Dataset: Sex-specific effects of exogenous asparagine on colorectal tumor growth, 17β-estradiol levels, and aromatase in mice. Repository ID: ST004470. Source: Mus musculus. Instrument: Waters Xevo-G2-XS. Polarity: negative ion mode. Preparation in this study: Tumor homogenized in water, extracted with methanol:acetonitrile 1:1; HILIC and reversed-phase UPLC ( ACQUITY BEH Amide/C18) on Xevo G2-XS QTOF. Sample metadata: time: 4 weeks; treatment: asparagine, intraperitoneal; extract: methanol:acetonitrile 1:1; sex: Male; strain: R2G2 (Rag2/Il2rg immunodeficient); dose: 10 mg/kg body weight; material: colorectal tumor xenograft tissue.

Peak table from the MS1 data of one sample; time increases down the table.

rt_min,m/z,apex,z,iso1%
2.00,944.607,1.5e3,-,-
2.00,828.699,1.4e3,-,-
2.00,233.151,1.2e3,-,-
2.00,1022.620,9.8e2,1,74
2.00,953.615,9.1e2,-,-
2.01,951.604,1.5e3,-,-
2.01,992.655,1.2e3,-,-
2.01,814.561,8.0e3,-,-
2.01,932.691,1.2e3,-,-
2.01,284.267,1.1e3,-,-
2.01,945.586,1.1e3,-,-
2.02,937.597,6.5e3,-,-
2.02,932.587,3.5e3,-,-
2.02,949.597,2.7e3,-,-
2.02,918.642,1.9e3,-,-
2.02,967.639,1.8e3,-,-
2.02,171.064,1.3e3,-,-
2.02,982.602,1.1e3,-,-
2.03,887.583,1.8e3,-,-
2.03,287.074,1.6e3,-,-
2.03,241.071,1.6e3,-,-
2.03,243.180,1.3e3,-,-
2.03,746.618,1.2e3,-,-
2.03,921.600,1.1e3,-,-
2.04,859.623,4.2e3,-,-
2.04,946.568,3.0e3,-,-
2.04,900.590,2.9e3,1,54
2.04,942.636,2.5e3,-,-
2.04,967.653,1.9e3,-,-
2.04,988.629,1.8e3,-,-
2.04,464.278,9.8e2,-,-
2.04,147.029,9.7e2,-,-
2.04,870.588,8.8e3,1,51
2.04,848.594,8.2e3,-,-
2.04,948.585,4.1e3,1,64
2.04,815.565,3.9e3,-,-
2.04,916.624,3.6e3,1,55
2.04,107.049,3.6e3,-,-
2.04,195.085,3.2e3,-,-
2.04,894.633,3.1e3,1,54
